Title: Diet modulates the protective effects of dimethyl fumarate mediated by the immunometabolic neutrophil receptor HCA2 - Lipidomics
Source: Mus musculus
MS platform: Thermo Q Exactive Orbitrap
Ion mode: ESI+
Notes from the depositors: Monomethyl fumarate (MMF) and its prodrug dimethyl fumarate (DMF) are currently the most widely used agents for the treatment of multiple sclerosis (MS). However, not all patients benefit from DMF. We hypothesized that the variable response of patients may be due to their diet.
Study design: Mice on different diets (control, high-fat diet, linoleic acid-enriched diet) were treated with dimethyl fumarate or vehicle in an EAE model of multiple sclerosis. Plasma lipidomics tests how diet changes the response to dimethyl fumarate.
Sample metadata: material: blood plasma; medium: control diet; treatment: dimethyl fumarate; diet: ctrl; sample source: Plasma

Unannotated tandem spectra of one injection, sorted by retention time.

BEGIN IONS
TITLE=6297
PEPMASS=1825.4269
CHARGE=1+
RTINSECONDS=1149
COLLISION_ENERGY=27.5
923.7109 100
924.7150 54
643.4760 24
973.7325 19
645.4877 17
974.7339 15
619.4731 13
337.2761 10
1450.4097 10
644.4767 9
861.3786 9
261.6653 8
211.4996 8
385.1956 8
171.3247 6
159.3669 6
125.4735 5
END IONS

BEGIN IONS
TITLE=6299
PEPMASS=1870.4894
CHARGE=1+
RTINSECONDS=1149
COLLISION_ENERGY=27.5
337.2751 100
623.5132 89
897.9372 74
647.5146 66
496.9339 63
800.6441 60
1058.9397 59
484.3793 58
1125.1416 57
262.9479 50
243.2103 49
265.6434 45
209.5176 41
131.0857 37
197.6712 35
139.6044 34
138.9915 31
END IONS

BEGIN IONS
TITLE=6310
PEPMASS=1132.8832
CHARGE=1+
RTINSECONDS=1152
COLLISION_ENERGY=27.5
184.0739 100
91.9538 11
91.9477 8
135.0176 5
611.9120 5
669.4533 5
125.0006 4
222.2135 4
524.4789 4
135.0294 4
236.1175 4
END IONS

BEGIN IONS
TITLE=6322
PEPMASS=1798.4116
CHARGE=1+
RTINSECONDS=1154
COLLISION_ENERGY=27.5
923.7186 100
973.7289 90
974.7286 76
897.7078 72
898.7042 56
924.7236 40
669.4922 37
1744.3661 34
1119.3938 34
619.1990 29
315.4123 28
375.5623 23
239.9839 23
327.9523 23
226.9527 20
224.8366 19
END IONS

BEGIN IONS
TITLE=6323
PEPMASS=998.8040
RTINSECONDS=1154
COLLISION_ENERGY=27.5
91.9512 100
81.0700 34
70.8677 32
119.3949 31
77.2183 28
110.5013 28
END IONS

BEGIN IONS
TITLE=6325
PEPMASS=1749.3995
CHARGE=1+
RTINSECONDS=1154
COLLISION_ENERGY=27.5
923.7099 100
897.6994 68
1053.1171 51
924.7156 50
619.4781 46
465.2080 42
373.1257 41
154.7496 28
125.2227 26
END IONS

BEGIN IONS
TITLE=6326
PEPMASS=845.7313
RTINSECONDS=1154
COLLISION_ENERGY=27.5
91.9517 100
503.1725 15
367.4239 11
330.7316 11
104.9102 10
246.8232 10
147.9192 8
END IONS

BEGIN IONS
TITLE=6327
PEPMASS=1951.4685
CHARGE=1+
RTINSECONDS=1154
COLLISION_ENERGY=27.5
973.7294 100
999.7393 90
515.4292 75
977.7117 68
716.8492 66
405.1958 62
246.0681 57
462.8578 55
251.1495 54
337.0967 54
201.2603 43
157.2211 43
162.3460 39
END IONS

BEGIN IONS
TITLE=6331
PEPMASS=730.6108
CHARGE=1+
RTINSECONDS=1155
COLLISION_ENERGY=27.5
91.9492 100
91.9552 37
531.8212 28
628.0066 27
117.0423 25
146.8601 24
END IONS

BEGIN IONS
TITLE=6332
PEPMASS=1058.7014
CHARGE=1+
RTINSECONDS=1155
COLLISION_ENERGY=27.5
91.9519 100
973.7216 42
641.2632 30
779.6888 29
167.9010 26
524.3281 26
696.6049 24
155.1224 24
411.1827 24
END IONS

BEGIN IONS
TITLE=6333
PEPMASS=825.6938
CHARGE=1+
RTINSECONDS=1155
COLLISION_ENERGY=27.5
91.9519 100
353.0810 31
195.9651 29
323.9846 29
779.5145 26
711.1498 25
120.9865 22
86.1220 21
END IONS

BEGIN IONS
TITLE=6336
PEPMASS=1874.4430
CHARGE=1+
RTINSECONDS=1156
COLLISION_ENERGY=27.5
973.7257 100
923.7149 80
974.7280 57
924.7167 35
669.4913 24
645.4881 23
671.5110 12
595.4784 8
693.4919 8
351.2333 8
612.9318 8
1807.1659 8
1425.1595 7
1203.3175 7
1822.6389 7
262.3589 4
187.2477 4
END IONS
